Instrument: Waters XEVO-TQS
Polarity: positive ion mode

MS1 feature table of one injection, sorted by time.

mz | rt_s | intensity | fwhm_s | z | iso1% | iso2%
165.273 | 383 | 3.7e6 | 16 | - | - | -
109.141 | 383 | 3.5e6 | 9 | - | - | -
99.988 | 383 | 3.3e6 | 20 | - | - | -
58.449 | 383 | 3.1e6 | 8 | - | - | -
130.070 | 383 | 3.0e6 | 10 | - | - | -
59.345 | 383 | 2.8e6 | 17 | - | - | -
99.284 | 384 | 3.7e6 | 8 | - | - | -
150.040 | 384 | 3.4e6 | 22 | - | - | -
140.759 | 386 | 3.6e6 | 13 | - | - | -
118.742 | 386 | 3.5e6 | 15 | - | - | -
149.848 | 386 | 3.5e6 | 28 | - | - | -
143.896 | 386 | 3.5e6 | 8 | - | - | -
118.678 | 386 | 3.3e6 | 10 | - | - | -
143.511 | 386 | 2.8e6 | 8 | - | - | -
116.309 | 386 | 2.8e6 | 5 | - | - | -
198.812 | 387 | 3.9e6 | 14 | - | - | -
141.399 | 387 | 3.4e6 | 9 | - | - | -
142.231 | 387 | 3.4e6 | 7 | - | - | -
226.974 | 387 | 3.3e6 | 9 | - | - | -
87.891 | 387 | 3.2e6 | 7 | - | - | -
194.140 | 387 | 3.1e6 | 9 | - | - | -
116.053 | 388 | 3.5e6 | 13 | - | - | -
130.134 | 388 | 3.5e6 | 24 | - | - | -
85.075 | 388 | 3.3e6 | 9 | - | - | -
149.656 | 388 | 2.7e6 | 18 | - | - | -
74.898 | 388 | 2.7e6 | 6 | - | - | -
219.038 | 389 | 3.9e6 | 18 | - | - | -
87.699 | 389 | 3.5e6 | 22 | - | - | -
198.684 | 389 | 3.4e6 | 15 | - | - | -
117.461 | 389 | 3.3e6 | 12 | - | - | -
178.906 | 390 | 3.5e6 | 15 | - | - | -
178.650 | 390 | 3.0e6 | 12 | - | - | -
123.606 | 391 | 2.8e6 | 7 | - | - | -
227.166 | 392 | 3.3e6 | 13 | - | - | -
144.024 | 392 | 3.1e6 | 6 | - | - | -
178.522 | 393 | 3.5e6 | 9 | - | - | -
129.750 | 393 | 3.5e6 | 14 | - | - | -
124.182 | 393 | 3.1e6 | 23 | - | - | -
144.600 | 393 | 3.0e6 | 21 | - | - | -
178.714 | 393 | 2.8e6 | 9 | - | - | -
101.972 | 394 | 3.8e6 | 8 | - | - | -
300.580 | 394 | 3.7e6 | 10 | - | - | -
97.556 | 394 | 3.5e6 | 33 | - | - | -
102.036 | 394 | 3.5e6 | 15 | - | - | -
282.915 | 394 | 3.4e6 | 8 | - | - | -
104.212 | 394 | 3.2e6 | 10 | - | - | -
103.764 | 394 | 2.9e6 | 13 | - | - | -
180.378 | 394 | 2.9e6 | 11 | - | - | -
144.728 | 395 | 3.9e6 | 15 | - | - | -
96.404 | 395 | 3.3e6 | 11 | - | - | -
84.947 | 395 | 3.0e6 | 14 | - | - | -
140.887 | 396 | 3.7e6 | 6 | - | - | -
118.165 | 397 | 3.8e6 | 24 | - | - | -
130.006 | 397 | 3.8e6 | 13 | - | - | -
128.086 | 397 | 3.6e6 | 8 | - | - | -
159.833 | 397 | 3.5e6 | 12 | - | - | -
176.410 | 397 | 2.9e6 | 9 | - | - | -
133.655 | 398 | 3.1e6 | 5 | - | - | -
118.229 | 398 | 2.9e6 | 11 | - | - | -
97.620 | 399 | 3.5e6 | 32 | - | - | -
98.324 | 399 | 3.4e6 | 28 | - | - | -
119.318 | 400 | 3.8e6 | 11 | - | - | -
198.876 | 400 | 3.5e6 | 12 | - | - | -
218.910 | 400 | 3.4e6 | 11 | - | - | -
61.201 | 400 | 3.3e6 | 30 | - | - | -
87.827 | 400 | 3.1e6 | 13 | - | - | -
55.888 | 400 | 2.7e6 | 9 | - | - | -
128.022 | 401 | 3.1e6 | 8 | - | - | -
102.164 | 401 | 2.8e6 | 12 | - | - | -
112.853 | 401 | 2.7e6 | 6 | - | - | -
88.019 | 402 | 3.4e6 | 15 | - | - | -
150.168 | 402 | 3.0e6 | 8 | - | - | -
198.812 | 403 | 3.8e6 | 12 | - | - | -
117.653 | 403 | 3.7e6 | 36 | - | - | -
59.345 | 403 | 3.4e6 | 15 | - | - | -
123.670 | 403 | 2.7e6 | 9 | - | - | -
60.497 | 404 | 2.8e6 | 33 | - | - | -
99.284 | 405 | 3.8e6 | 28 | - | - | -
149.272 | 405 | 3.7e6 | 12 | - | - | -
101.844 | 405 | 3.4e6 | 9 | - | - | -
144.664 | 405 | 3.3e6 | 13 | - | - | -
134.039 | 405 | 3.2e6 | 14 | - | - | -
74.578 | 405 | 2.9e6 | 10 | - | - | -
119.062 | 406 | 3.7e6 | 9 | - | - | -
200.220 | 406 | 3.4e6 | 20 | - | - | -
193.307 | 406 | 3.3e6 | 5 | - | - | -
164.313 | 407 | 3.8e6 | 11 | - | - | -
84.691 | 407 | 3.6e6 | 10 | - | - | -
88.083 | 407 | 3.6e6 | 47 | - | - | -
134.103 | 407 | 3.3e6 | 7 | - | - | -
144.728 | 408 | 3.9e6 | 25 | - | - | -
283.107 | 408 | 3.6e6 | 7 | - | - | -
180.378 | 408 | 3.2e6 | 7 | - | - | -
127.830 | 409 | 3.8e6 | 50 | - | - | -
159.257 | 409 | 3.8e6 | 9 | - | - | -
128.214 | 409 | 3.6e6 | 28 | - | - | -
144.024 | 409 | 3.4e6 | 11 | - | - | -
145.048 | 409 | 2.8e6 | 5 | - | - | -
194.076 | 410 | 3.8e6 | 10 | - | - | -
60.561 | 410 | 3.1e6 | 4 | - | - | -
216.861 | 410 | 3.1e6 | 10 | - | - | -
227.230 | 410 | 3.0e6 | 7 | - | - | -
124.054 | 411 | 3.7e6 | 15 | - | - | -
100.116 | 411 | 3.3e6 | 12 | - | - | -
226.846 | 411 | 3.0e6 | 14 | - | - | -
300.516 | 411 | 3.0e6 | 9 | - | - | -
300.580 | 412 | 3.8e6 | 12 | - | - | -
144.792 | 412 | 3.8e6 | 32 | - | - | -
198.748 | 412 | 3.2e6 | 26 | - | - | -
84.819 | 413 | 3.8e6 | 9 | - | - | -
116.053 | 413 | 3.7e6 | 26 | - | - | -
301.156 | 413 | 3.7e6 | 17 | - | - | -
199.068 | 413 | 3.6e6 | 7 | - | - | -
112.917 | 413 | 3.5e6 | 20 | - | - | -
115.797 | 413 | 3.4e6 | 37 | - | - | -
170.778 | 413 | 3.0e6 | 10 | - | - | -
144.536 | 413 | 2.8e6 | 7 | - | - | -
142.551 | 414 | 3.7e6 | 14 | - | - | -
130.134 | 414 | 2.8e6 | 5 | - | - | -
198.812 | 415 | 3.6e6 | 16 | - | - | -
140.375 | 415 | 3.5e6 | 9 | - | - | -
143.960 | 415 | 3.2e6 | 20 | - | - | -
140.951 | 416 | 3.5e6 | 30 | - | - | -
282.979 | 416 | 3.3e6 | 7 | - | - | -
178.778 | 416 | 3.1e6 | 12 | - | - | -
178.650 | 417 | 3.7e6 | 18 | - | - | -
162.265 | 417 | 3.2e6 | 15 | - | - | -
227.038 | 417 | 2.8e6 | 9 | - | - | -
178.714 | 418 | 3.5e6 | 6 | - | - | -
98.324 | 418 | 3.3e6 | 9 | - | - | -
140.759 | 418 | 3.0e6 | 12 | - | - | -
87.955 | 420 | 3.8e6 | 50 | - | - | -
100.244 | 420 | 3.3e6 | 9 | - | - | -
129.814 | 420 | 3.2e6 | 13 | - | - | -
193.948 | 420 | 3.0e6 | 19 | - | - | -
102.036 | 420 | 2.8e6 | 6 | - | - | -
219.038 | 421 | 3.5e6 | 7 | - | - | -
141.015 | 421 | 3.4e6 | 35 | - | - | -
128.214 | 421 | 3.0e6 | 5 | - | - | -
104.084 | 422 | 3.4e6 | 13 | - | - | -
199.196 | 423 | 3.0e6 | 14 | - | - | -
143.191 | 424 | 3.9e6 | 29 | - | - | -
98.196 | 424 | 3.9e6 | 16 | - | - | -
100.180 | 424 | 2.9e6 | 9 | - | - | -
144.024 | 424 | 2.8e6 | 6 | - | - | -
179.162 | 425 | 3.7e6 | 9 | - | - | -
227.038 | 425 | 3.5e6 | 15 | - | - | -
60.561 | 425 | 3.4e6 | 14 | - | - | -
282.851 | 425 | 3.4e6 | 9 | - | - | -
198.876 | 425 | 3.3e6 | 9 | - | - | -
88.019 | 425 | 3.2e6 | 32 | - | - | -
84.755 | 425 | 3.1e6 | 14 | - | - | -
102.228 | 425 | 3.1e6 | 9 | - | - | -
96.276 | 426 | 3.7e6 | 14 | - | - | -
145.048 | 426 | 3.6e6 | 15 | - | - | -
115.989 | 426 | 3.5e6 | 11 | - | - | -
133.783 | 426 | 3.4e6 | 8 | - | - | -
200.220 | 426 | 3.2e6 | 6 | - | - | -
133.975 | 427 | 3.8e6 | 21 | - | - | -
100.052 | 427 | 3.7e6 | 10 | - | - | -
143.768 | 427 | 3.3e6 | 8 | - | - | -
301.156 | 427 | 3.2e6 | 7 | - | - | -
101.972 | 428 | 3.6e6 | 11 | - | - | -
300.580 | 428 | 3.5e6 | 29 | - | - | -
144.600 | 428 | 3.4e6 | 21 | - | - | -
133.911 | 428 | 3.3e6 | 17 | - | - | -
55.760 | 428 | 2.9e6 | 8 | - | - | -
227.102 | 428 | 2.9e6 | 4 | - | - | -
88.211 | 428 | 2.8e6 | 7 | - | - | -
282.915 | 429 | 3.7e6 | 38 | - | - | -
143.703 | 429 | 3.6e6 | 8 | - | - | -
198.940 | 429 | 3.5e6 | 14 | - | - | -
218.717 | 429 | 3.3e6 | 16 | - | - | -
98.132 | 429 | 3.0e6 | 8 | - | - | -
130.198 | 430 | 3.8e6 | 17 | - | - | -
144.984 | 430 | 3.6e6 | 22 | - | - | -
282.595 | 430 | 3.4e6 | 10 | - | - | -
99.924 | 430 | 3.1e6 | 7 | - | - | -
61.201 | 431 | 3.7e6 | 15 | - | - | -
60.497 | 431 | 3.5e6 | 12 | - | - | -
115.669 | 431 | 2.5e6 | 10 | - | - | -
102.100 | 432 | 3.9e6 | 15 | - | - | -
118.806 | 432 | 3.3e6 | 17 | - | - | -
133.847 | 432 | 3.3e6 | 18 | - | - | -
149.976 | 432 | 3.0e6 | 7 | - | - | -
149.912 | 432 | 2.8e6 | 5 | - | - | -
112.917 | 433 | 3.2e6 | 13 | - | - | -
102.036 | 433 | 3.1e6 | 6 | - | - | -
282.979 | 433 | 2.7e6 | 6 | - | - | -
87.379 | 434 | 3.5e6 | 14 | - | - | -
85.011 | 434 | 3.2e6 | 6 | - | - | -
177.882 | 434 | 2.7e6 | 9 | - | - | -
123.542 | 435 | 3.6e6 | 17 | - | - | -
119.126 | 435 | 3.4e6 | 9 | - | - | -
178.714 | 435 | 3.3e6 | 13 | - | - | -
99.796 | 435 | 3.1e6 | 11 | - | - | -
115.989 | 435 | 3.1e6 | 7 | - | - | -
115.733 | 435 | 3.1e6 | 32 | - | - | -
183.451 | 436 | 3.8e6 | 54 | - | - | -
87.827 | 436 | 3.6e6 | 20 | - | - | -
